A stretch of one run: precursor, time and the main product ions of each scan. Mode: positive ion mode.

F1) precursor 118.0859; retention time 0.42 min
data = [(100.077, 14.0), (118.085, 100.0)]

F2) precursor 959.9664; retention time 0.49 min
data = [(159.024, 7.9), (219.038, 7.9), (295.058, 8.7), (563.939, 7.9), (630.429, 7.9), (664.832, 8.7), (674.082, 9.0), (733.032, 10.5), (734.986, 7.9), (959.965, 100.0)]

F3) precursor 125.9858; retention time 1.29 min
data = [(84.960, 100.0), (96.991, 5.4), (102.953, 9.2), (102.971, 15.2), (125.986, 6.2)]

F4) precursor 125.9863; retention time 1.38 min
data = [(84.960, 100.0), (88.025, 5.8), (102.972, 4.9)]

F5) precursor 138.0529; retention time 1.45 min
data = [(94.066, 39.3), (95.973, 16.0), (98.979, 46.0), (109.963, 14.0), (114.088, 20.0), (116.949, 19.3), (118.942, 13.3), (119.035, 12.7), (125.000, 21.3), (138.054, 100.0)]

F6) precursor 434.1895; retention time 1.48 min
data = [(112.074, 8.9), (169.096, 8.7), (335.064, 7.4), (354.998, 9.8), (405.260, 8.1), (406.947, 8.7), (411.936, 8.1), (412.093, 8.7), (416.166, 7.2), (434.186, 100.0)]

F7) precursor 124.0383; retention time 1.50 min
data = [(84.964, 15.9), (124.040, 100.0)]

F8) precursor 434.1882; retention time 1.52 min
data = [(129.135, 3.1), (159.056, 3.1), (169.096, 12.6), (201.070, 6.1), (309.090, 2.9), (392.173, 5.9), (406.190, 3.4), (416.172, 3.2), (417.157, 7.5), (434.186, 100.0)]

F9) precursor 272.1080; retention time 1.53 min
data = [(84.082, 7.1), (114.951, 7.6), (133.053, 8.4), (171.074, 7.9), (177.005, 7.9), (219.066, 8.1), (222.063, 8.4), (236.103, 8.1), (237.020, 10.9), (272.109, 100.0)]

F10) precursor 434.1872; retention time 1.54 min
data = [(169.098, 6.3), (201.065, 3.2), (257.196, 2.9), (289.166, 2.5), (306.128, 3.3), (323.158, 6.1), (347.155, 2.2), (392.182, 2.9), (416.181, 2.5), (434.187, 100.0)]

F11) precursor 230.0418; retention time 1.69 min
data = [(97.991, 21.1), (116.076, 43.5), (117.075, 19.0), (131.115, 17.7), (154.055, 17.7), (184.099, 36.1), (190.114, 19.7), (212.091, 65.3), (213.088, 21.8), (230.040, 100.0)]

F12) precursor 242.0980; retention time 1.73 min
data = [(112.089, 6.8), (152.145, 8.1), (169.021, 6.1), (181.088, 7.4), (194.087, 12.1), (197.168, 6.4), (200.034, 6.8), (210.089, 6.8), (240.106, 7.8), (242.097, 100.0)]

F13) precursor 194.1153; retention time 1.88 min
data = [(84.082, 17.1), (112.102, 15.0), (135.042, 25.0), (145.073, 12.9), (151.084, 17.1), (168.027, 14.6), (176.122, 11.7), (178.026, 17.9), (185.119, 17.5), (194.115, 100.0)]

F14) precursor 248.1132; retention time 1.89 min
data = [(84.084, 11.7), (136.070, 15.3), (168.083, 14.2), (184.137, 10.8), (214.073, 11.1), (217.097, 13.3), (218.099, 15.3), (230.013, 10.8), (230.100, 23.9), (248.112, 100.0)]

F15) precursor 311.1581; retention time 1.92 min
data = [(86.095, 28.8), (116.069, 20.9), (121.082, 15.1), (125.047, 26.3), (127.056, 18.7), (140.072, 24.1), (156.079, 15.8), (309.138, 24.1), (309.189, 17.6), (311.163, 100.0)]

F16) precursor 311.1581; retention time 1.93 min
data = [(86.096, 16.5), (116.068, 10.8), (130.081, 17.0), (140.066, 13.5), (155.116, 12.5), (165.098, 9.3), (175.034, 10.1), (287.040, 10.1), (309.146, 12.3), (311.157, 100.0)]

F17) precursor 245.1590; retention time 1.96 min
data = [(113.938, 8.2), (114.065, 67.3), (115.057, 8.0), (182.127, 9.8), (183.075, 8.6), (184.101, 8.6), (201.125, 7.6), (203.138, 17.1), (213.198, 8.6), (245.158, 100.0)]

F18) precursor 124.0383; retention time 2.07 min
data = [(78.027, 10.4), (113.965, 5.9), (115.946, 5.3), (124.037, 100.0)]

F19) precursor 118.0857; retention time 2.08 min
data = [(117.094, 12.5), (117.955, 8.6), (118.060, 7.0), (118.086, 100.0)]

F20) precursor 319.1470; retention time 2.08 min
data = [(151.061, 14.5), (187.085, 14.5), (211.087, 22.5), (231.075, 20.6), (239.053, 16.4), (277.124, 50.8), (279.938, 17.9), (300.133, 37.4), (317.072, 17.6), (319.144, 100.0)]

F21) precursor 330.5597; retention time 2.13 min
data = [(162.054, 100.0), (190.048, 30.7), (202.016, 12.9), (208.057, 52.4), (210.042, 16.8), (246.006, 16.5), (254.032, 16.4), (264.017, 24.0), (282.026, 69.0), (300.039, 22.3)]

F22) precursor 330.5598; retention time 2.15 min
data = [(162.053, 100.0), (163.057, 22.2), (190.050, 15.3), (208.059, 64.3), (210.041, 15.4), (220.026, 20.8), (236.023, 12.6), (238.038, 20.2), (264.019, 23.3), (282.026, 63.2)]

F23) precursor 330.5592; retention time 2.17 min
data = [(162.054, 100.0), (190.047, 15.7), (202.017, 12.2), (208.059, 42.0), (220.027, 9.6), (236.036, 9.4), (238.034, 9.2), (264.016, 23.6), (282.026, 62.7), (300.034, 14.4)]

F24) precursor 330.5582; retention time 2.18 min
data = [(162.054, 100.0), (190.047, 35.4), (202.018, 16.0), (208.053, 26.8), (220.025, 16.0), (236.037, 14.8), (238.043, 17.2), (256.045, 23.4), (264.018, 14.8), (282.025, 76.3)]

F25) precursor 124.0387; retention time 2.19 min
data = [(84.962, 7.8), (124.039, 100.0)]

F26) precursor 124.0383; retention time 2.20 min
data = [(113.958, 7.9), (124.039, 100.0)]

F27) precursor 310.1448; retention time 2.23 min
data = [(124.076, 3.9), (146.026, 18.2), (162.054, 3.5), (180.090, 2.7), (264.139, 3.4), (267.135, 3.0), (288.147, 2.8), (304.201, 2.4), (308.156, 4.6), (310.145, 100.0)]

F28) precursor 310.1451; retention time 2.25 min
data = [(84.082, 2.7), (146.026, 22.0), (149.135, 2.0), (155.100, 2.1), (208.057, 2.8), (223.095, 2.1), (248.149, 2.2), (267.143, 2.3), (308.156, 4.5), (310.146, 100.0)]

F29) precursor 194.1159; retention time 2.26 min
data = [(86.095, 10.9), (128.962, 6.5), (134.994, 8.2), (135.044, 35.7), (146.131, 14.3), (169.944, 6.1), (171.105, 13.3), (172.038, 10.9), (192.057, 10.5), (194.114, 100.0)]

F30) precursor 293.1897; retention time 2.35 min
data = [(84.088, 15.0), (86.097, 23.2), (162.091, 20.2), (193.140, 100.0), (196.996, 13.3), (228.121, 18.0), (246.097, 19.3), (270.102, 20.6), (291.141, 48.5), (293.187, 81.5)]

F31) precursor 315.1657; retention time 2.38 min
data = [(114.066, 100.0), (115.059, 17.5), (120.083, 14.0), (141.058, 16.1), (188.072, 14.0), (253.116, 22.2), (260.089, 17.5), (313.135, 14.0), (313.164, 23.4), (315.163, 76.9)]

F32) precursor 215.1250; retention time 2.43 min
data = [(152.069, 12.6), (156.141, 13.0), (170.042, 11.2), (176.929, 11.7), (189.070, 11.2), (192.122, 12.1), (197.047, 13.0), (197.106, 11.7), (203.202, 13.5), (215.125, 100.0)]

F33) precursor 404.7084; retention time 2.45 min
data = [(104.050, 9.8), (118.085, 15.6), (159.110, 9.6), (210.122, 9.6), (217.151, 11.5), (219.074, 8.9), (221.091, 10.5), (374.193, 12.1), (403.131, 11.5), (404.707, 100.0)]

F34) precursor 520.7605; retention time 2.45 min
data = [(128.068, 43.2), (170.082, 70.6), (188.089, 100.0), (345.138, 23.2), (427.218, 37.4), (427.723, 25.3), (480.250, 24.9), (498.490, 23.2), (507.500, 25.7), (518.189, 22.4)]

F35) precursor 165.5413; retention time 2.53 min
data = [(113.965, 14.3), (132.042, 44.2), (133.044, 14.0), (139.017, 21.0), (142.040, 14.0), (145.051, 16.5), (153.014, 100.0), (157.129, 10.7), (162.022, 18.3), (163.041, 19.5)]

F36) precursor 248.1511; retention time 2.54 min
data = [(107.050, 10.7), (112.114, 10.5), (155.118, 28.8), (163.109, 8.5), (212.172, 9.1), (225.090, 94.8), (226.091, 10.5), (227.137, 12.2), (229.199, 19.2), (248.152, 100.0)]

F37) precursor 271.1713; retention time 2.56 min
data = [(84.083, 11.5), (107.050, 14.1), (129.137, 15.2), (163.074, 11.0), (165.090, 12.6), (189.134, 10.9), (191.068, 100.0), (192.074, 18.7), (229.201, 17.9), (271.169, 36.6)]

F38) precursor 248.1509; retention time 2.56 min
data = [(154.078, 14.7), (167.022, 13.4), (172.145, 11.4), (211.110, 23.2), (225.089, 93.5), (226.092, 11.4), (229.198, 35.0), (232.114, 15.4), (241.044, 16.3), (248.152, 100.0)]

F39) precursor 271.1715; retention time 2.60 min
data = [(89.980, 16.4), (107.048, 26.9), (119.045, 23.3), (123.005, 17.8), (163.076, 23.3), (165.091, 21.8), (191.071, 100.0), (192.072, 16.4), (209.158, 16.4), (233.139, 19.6)]

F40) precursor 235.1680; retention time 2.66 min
data = [(92.057, 11.0), (93.068, 9.4), (107.084, 13.0), (130.022, 9.1), (145.073, 10.2), (158.108, 13.0), (189.164, 12.4), (199.143, 12.2), (207.077, 9.9), (235.170, 100.0)]

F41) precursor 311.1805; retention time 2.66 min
data = [(120.081, 5.4), (121.106, 5.6), (138.092, 5.6), (210.120, 5.6), (244.087, 7.2), (245.142, 7.0), (253.052, 5.8), (300.164, 5.8), (309.130, 6.3), (311.179, 100.0)]

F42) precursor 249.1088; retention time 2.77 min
data = [(168.052, 23.9), (169.135, 12.3), (189.055, 11.9), (197.015, 11.5), (212.013, 11.9), (223.030, 14.8), (225.130, 11.9), (226.053, 14.4), (226.075, 16.9), (249.107, 100.0)]

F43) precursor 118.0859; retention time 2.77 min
data = [(102.011, 4.4), (118.086, 100.0)]

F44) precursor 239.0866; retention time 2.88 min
data = [(127.041, 8.5), (149.009, 11.3), (170.968, 6.6), (193.970, 6.6), (207.133, 7.3), (208.079, 9.4), (210.080, 7.1), (217.137, 12.3), (223.121, 9.4), (239.088, 100.0)]

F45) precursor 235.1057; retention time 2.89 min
data = [(147.092, 13.3), (170.054, 8.7), (191.028, 10.8), (191.062, 8.9), (191.085, 18.3), (192.087, 9.6), (192.946, 8.3), (217.094, 32.3), (218.096, 11.2), (235.104, 100.0)]

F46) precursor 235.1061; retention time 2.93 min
data = [(119.089, 13.2), (141.089, 19.4), (151.052, 16.5), (152.068, 19.0), (191.080, 39.7), (207.118, 11.6), (212.160, 11.6), (217.096, 35.1), (218.190, 12.0), (235.104, 100.0)]

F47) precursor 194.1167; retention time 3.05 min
data = [(126.037, 15.0), (130.059, 10.9), (135.043, 16.2), (138.125, 10.6), (149.009, 8.4), (149.139, 13.1), (162.075, 7.8), (168.941, 8.4), (191.093, 11.6), (194.115, 100.0)]

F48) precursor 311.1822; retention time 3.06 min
data = [(142.124, 63.3), (156.101, 50.7), (167.148, 46.5), (223.172, 50.7), (234.120, 53.5), (246.146, 46.5), (259.121, 53.5), (265.139, 49.3), (293.173, 81.7), (309.184, 100.0)]

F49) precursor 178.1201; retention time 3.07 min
data = [(112.992, 10.1), (119.003, 12.0), (133.087, 7.8), (135.962, 14.3), (137.063, 8.3), (161.056, 11.5), (166.883, 11.5), (167.021, 18.0), (178.120, 100.0)]

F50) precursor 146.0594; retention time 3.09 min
data = [(98.987, 11.5), (117.955, 5.5), (118.063, 45.9), (122.020, 12.8), (146.058, 100.0)]

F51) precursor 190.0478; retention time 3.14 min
data = [(100.989, 10.0), (144.048, 13.0), (145.046, 11.6), (162.054, 66.1), (163.058, 13.3), (170.051, 12.3), (179.012, 10.6), (180.070, 10.6), (187.060, 13.6), (190.048, 100.0)]

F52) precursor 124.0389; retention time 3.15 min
data = [(113.960, 3.6), (124.039, 100.0)]

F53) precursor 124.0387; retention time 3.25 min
data = [(84.960, 4.3), (124.038, 100.0)]

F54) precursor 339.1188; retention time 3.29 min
data = [(174.138, 8.7), (179.048, 10.1), (211.080, 9.8), (243.120, 9.5), (300.038, 10.3), (311.201, 9.0), (319.233, 9.0), (333.129, 10.6), (337.123, 11.1), (339.118, 100.0)]

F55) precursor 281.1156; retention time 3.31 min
data = [(103.052, 11.7), (111.044, 11.3), (123.052, 12.0), (147.073, 11.3), (195.014, 12.0), (230.097, 12.0), (247.244, 15.7), (248.176, 12.4), (275.085, 11.7), (281.115, 100.0)]

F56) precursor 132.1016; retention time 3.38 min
data = [(86.098, 100.0), (102.948, 10.3), (111.019, 11.5), (113.953, 7.3), (122.019, 6.1), (132.104, 77.0)]

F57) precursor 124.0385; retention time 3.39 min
data = [(123.056, 24.9), (124.039, 100.0), (124.085, 9.6)]

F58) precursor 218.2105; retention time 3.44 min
data = [(121.006, 15.4), (136.070, 13.6), (142.144, 10.1), (143.085, 14.9), (184.058, 12.3), (194.981, 17.5), (195.010, 12.7), (195.055, 10.5), (208.093, 13.6), (218.208, 100.0)]

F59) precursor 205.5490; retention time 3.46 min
data = [(125.983, 13.1), (130.047, 16.2), (160.059, 13.1), (175.052, 14.4), (177.049, 13.5), (180.046, 14.0), (181.049, 14.8), (182.049, 26.6), (194.041, 100.0), (203.044, 63.3)]

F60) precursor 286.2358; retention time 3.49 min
data = [(123.083, 14.9), (151.007, 12.6), (214.047, 15.8), (217.041, 13.5), (225.074, 14.0), (236.055, 15.8), (250.162, 18.0), (268.224, 40.1), (276.109, 13.1), (286.234, 100.0)]

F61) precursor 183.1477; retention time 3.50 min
data = [(131.975, 10.6), (141.956, 6.4), (156.137, 93.7), (157.137, 4.3), (159.079, 4.5), (159.967, 15.3), (160.058, 4.8), (162.047, 4.4), (177.983, 5.3), (183.147, 100.0)]

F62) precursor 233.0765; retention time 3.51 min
data = [(83.085, 7.8), (167.036, 10.9), (168.943, 7.5), (174.062, 9.2), (180.051, 8.5), (191.059, 8.5), (193.054, 8.2), (212.050, 9.2), (230.997, 8.2), (233.078, 100.0)]

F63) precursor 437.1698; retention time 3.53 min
data = [(180.102, 7.1), (265.766, 7.9), (275.205, 7.3), (338.234, 8.4), (366.089, 9.2), (378.098, 38.3), (416.253, 7.5), (417.282, 7.3), (420.141, 26.4), (437.168, 100.0)]

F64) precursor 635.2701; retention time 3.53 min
data = [(140.069, 23.9), (148.073, 25.1), (149.074, 18.2), (287.138, 25.1), (305.145, 32.4), (522.302, 17.0), (591.282, 100.0), (599.261, 19.7), (633.283, 20.5), (635.276, 52.1)]

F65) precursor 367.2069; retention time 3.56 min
data = [(96.092, 16.5), (233.153, 18.7), (302.099, 14.8), (321.236, 16.5), (338.123, 16.5), (339.226, 18.7), (356.119, 17.8), (358.928, 15.2), (365.185, 17.8), (367.206, 100.0)]

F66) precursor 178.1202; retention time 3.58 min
data = [(91.055, 21.0), (119.053, 7.5), (149.016, 19.6), (153.978, 15.4), (166.029, 13.1), (168.023, 17.8), (175.102, 22.0), (178.122, 100.0)]

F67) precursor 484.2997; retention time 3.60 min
data = [(114.066, 8.2), (156.073, 9.4), (159.103, 9.8), (190.121, 8.6), (199.066, 8.2), (214.162, 9.6), (438.300, 15.7), (460.071, 8.6), (482.286, 24.1), (484.301, 100.0)]

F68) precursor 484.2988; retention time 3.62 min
data = [(129.099, 7.3), (156.075, 12.3), (339.215, 7.3), (366.161, 8.8), (418.133, 7.3), (418.950, 8.4), (438.294, 9.6), (449.333, 7.3), (482.285, 24.5), (484.300, 100.0)]

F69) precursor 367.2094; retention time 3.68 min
data = [(144.078, 16.1), (146.065, 16.1), (231.089, 16.9), (309.734, 17.3), (337.203, 21.8), (339.221, 17.7), (357.205, 15.3), (357.229, 17.3), (365.205, 17.3), (367.208, 100.0)]

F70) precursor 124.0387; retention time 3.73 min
data = [(78.033, 5.6), (124.039, 100.0)]

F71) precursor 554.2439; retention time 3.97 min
data = [(140.072, 8.0), (171.115, 8.8), (234.172, 8.0), (245.936, 10.2), (324.164, 9.2), (459.167, 8.8), (500.204, 15.0), (536.251, 13.6), (552.258, 8.4), (554.245, 100.0)]

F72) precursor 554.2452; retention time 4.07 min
data = [(201.127, 6.1), (295.129, 4.3), (509.075, 4.7), (518.222, 6.7), (519.230, 5.8), (536.235, 17.0), (537.241, 9.4), (552.168, 4.3), (552.273, 4.2), (554.248, 100.0)]

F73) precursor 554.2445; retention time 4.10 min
data = [(274.078, 5.5), (343.158, 4.9), (351.084, 5.1), (355.077, 6.5), (453.106, 4.9), (518.220, 6.7), (536.232, 13.5), (537.239, 7.3), (552.320, 5.2), (554.245, 100.0)]

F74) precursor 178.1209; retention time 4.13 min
data = [(91.057, 14.3), (98.976, 14.3), (116.995, 7.6), (119.004, 9.8), (119.051, 10.3), (121.985, 10.7), (145.054, 21.4), (157.059, 14.7), (161.044, 13.4), (178.120, 100.0)]

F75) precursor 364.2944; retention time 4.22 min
data = [(147.979, 8.4), (245.105, 11.5), (331.856, 11.9), (335.268, 17.2), (339.222, 24.6), (347.202, 8.8), (348.214, 10.0), (357.234, 9.5), (362.026, 8.8), (364.294, 100.0)]

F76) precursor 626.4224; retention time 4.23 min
data = [(115.087, 3.5), (185.132, 3.5), (216.130, 5.3), (227.176, 9.0), (298.210, 10.8), (311.206, 4.0), (412.311, 3.5), (608.409, 5.4), (609.421, 4.5), (626.421, 100.0)]

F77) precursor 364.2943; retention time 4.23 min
data = [(146.022, 15.1), (154.053, 11.6), (306.351, 12.9), (330.258, 13.2), (336.271, 11.8), (337.202, 12.4), (342.174, 13.4), (344.207, 13.2), (345.164, 16.4), (364.291, 100.0)]

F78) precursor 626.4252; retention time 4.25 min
data = [(185.125, 5.6), (199.181, 6.3), (216.137, 5.6), (298.210, 14.6), (352.214, 6.6), (399.263, 6.7), (401.257, 5.9), (491.254, 5.7), (531.229, 6.2), (626.425, 100.0)]

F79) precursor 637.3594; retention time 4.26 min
data = [(344.171, 22.6), (466.234, 98.1), (467.239, 59.0), (468.248, 52.6), (536.248, 20.2), (542.253, 16.8), (591.313, 100.0), (592.319, 82.9), (635.291, 28.4), (637.364, 60.8)]

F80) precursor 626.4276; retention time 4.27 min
data = [(107.052, 9.6), (124.023, 11.9), (216.132, 10.2), (227.169, 11.3), (250.893, 14.8), (536.908, 11.6), (583.249, 10.8), (592.289, 11.3), (614.657, 14.0), (626.427, 100.0)]

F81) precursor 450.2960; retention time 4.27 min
data = [(87.872, 7.7), (147.123, 8.7), (241.100, 7.3), (349.828, 8.5), (382.267, 6.9), (413.263, 6.8), (430.257, 7.5), (447.271, 15.1), (448.280, 16.0), (450.293, 100.0)]

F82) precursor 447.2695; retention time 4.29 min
data = [(121.067, 10.8), (133.032, 21.7), (156.077, 11.7), (190.167, 8.9), (321.200, 13.5), (359.221, 9.5), (375.250, 9.2), (427.203, 12.7), (445.251, 11.1), (447.271, 100.0)]

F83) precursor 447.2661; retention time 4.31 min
data = [(133.067, 62.7), (159.008, 59.7), (173.129, 61.2), (338.216, 71.6), (387.231, 64.2), (411.227, 53.7), (413.300, 67.2), (428.158, 53.7), (445.259, 98.5), (445.288, 100.0)]

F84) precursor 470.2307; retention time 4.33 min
data = [(157.102, 22.1), (163.155, 22.1), (183.111, 26.0), (317.151, 30.3), (338.208, 20.2), (345.144, 100.0), (450.302, 33.2), (465.865, 24.5), (468.316, 33.2), (470.227, 41.8)]

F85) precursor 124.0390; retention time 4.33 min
data = [(113.963, 4.9), (124.040, 100.0)]

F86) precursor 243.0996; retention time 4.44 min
data = [(102.052, 13.4), (107.048, 48.6), (123.043, 83.1), (133.064, 94.4), (134.955, 11.3), (195.963, 21.5), (197.010, 15.8), (223.007, 14.4), (230.111, 13.0), (243.099, 100.0)]

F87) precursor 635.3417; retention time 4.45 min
data = [(358.148, 26.4), (387.193, 100.0), (388.197, 29.4), (464.211, 28.5), (465.222, 30.0), (466.229, 41.2), (510.264, 33.8), (513.277, 26.1), (589.308, 42.1), (635.345, 70.9)]

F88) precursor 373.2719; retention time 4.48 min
data = [(145.099, 8.1), (159.116, 8.4), (161.128, 7.2), (175.147, 5.4), (199.147, 10.2), (214.168, 5.7), (231.175, 13.3), (355.260, 100.0), (356.268, 28.6), (373.270, 62.4)]

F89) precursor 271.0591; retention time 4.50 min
data = [(108.050, 8.9), (120.078, 8.9), (152.037, 7.9), (162.100, 13.3), (171.020, 9.5), (209.157, 8.3), (250.135, 10.5), (259.096, 13.6), (260.136, 8.9), (271.057, 100.0)]

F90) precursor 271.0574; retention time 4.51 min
data = [(141.074, 12.7), (144.957, 8.0), (177.123, 7.7), (186.974, 7.2), (197.104, 8.8), (199.086, 8.5), (243.052, 7.2), (259.924, 8.0), (269.042, 12.5), (271.059, 100.0)]

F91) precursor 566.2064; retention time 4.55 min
data = [(254.286, 19.5), (343.662, 23.0), (445.221, 35.5), (463.228, 29.0), (525.172, 21.0), (543.186, 100.0), (544.192, 21.5), (563.202, 26.0), (563.313, 25.0), (564.314, 34.5)]

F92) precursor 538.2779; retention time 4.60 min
data = [(132.095, 18.6), (148.003, 75.5), (395.253, 22.7), (413.262, 35.7), (414.268, 19.7), (501.363, 20.4), (507.500, 36.8), (520.265, 48.3), (536.393, 18.6), (538.275, 100.0)]

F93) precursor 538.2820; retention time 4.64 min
data = [(148.003, 40.6), (265.150, 16.3), (359.235, 19.9), (454.864, 17.1), (459.256, 16.7), (484.257, 42.2), (485.268, 23.1), (502.259, 16.7), (520.267, 31.9), (538.277, 100.0)]

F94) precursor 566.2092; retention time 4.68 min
data = [(409.203, 11.0), (427.215, 23.4), (428.220, 7.6), (445.226, 38.4), (446.229, 9.6), (463.235, 10.5), (525.183, 10.8), (543.194, 100.0), (544.199, 14.8), (545.192, 7.3)]

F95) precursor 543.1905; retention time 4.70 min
data = [(104.110, 20.7), (415.213, 21.1), (427.219, 25.0), (445.214, 23.7), (498.480, 22.8), (507.510, 38.4), (518.998, 21.1), (536.004, 21.6), (541.305, 35.8), (543.190, 100.0)]

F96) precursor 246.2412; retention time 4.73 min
data = [(95.087, 8.3), (102.060, 12.2), (117.071, 15.6), (167.069, 9.4), (202.213, 7.8), (210.814, 9.7), (215.015, 8.3), (227.180, 11.1), (228.226, 12.2), (246.241, 100.0)]

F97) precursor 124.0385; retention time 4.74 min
data = [(123.056, 19.0), (123.117, 7.8), (124.039, 100.0), (124.086, 7.3)]

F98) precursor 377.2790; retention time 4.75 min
data = [(133.061, 14.0), (159.080, 12.0), (223.157, 13.2), (265.163, 10.3), (275.150, 12.9), (321.187, 11.7), (359.220, 16.9), (359.270, 20.3), (375.278, 19.2), (377.276, 100.0)]

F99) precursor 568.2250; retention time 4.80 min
data = [(393.210, 11.5), (411.219, 43.5), (429.229, 31.1), (430.234, 11.8), (447.241, 24.8), (509.184, 11.9), (527.200, 63.3), (528.198, 16.3), (545.207, 100.0), (546.209, 16.7)]

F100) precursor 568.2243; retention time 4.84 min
data = [(393.210, 19.5), (411.218, 44.6), (412.221, 11.7), (429.231, 18.8), (447.240, 17.5), (527.196, 52.8), (528.203, 14.9), (545.207, 100.0), (546.212, 19.8), (547.209, 12.7)]

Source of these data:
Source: Mus musculus
Mass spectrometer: maXis
Run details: material: feces; extract: ethanol-water (9:1); antibiotics: none; time: 6 months; treatment: normal chow diet; method: reverse phase C18, ESI positive, maXis Impact HD; strain: C57Bl/6
Study: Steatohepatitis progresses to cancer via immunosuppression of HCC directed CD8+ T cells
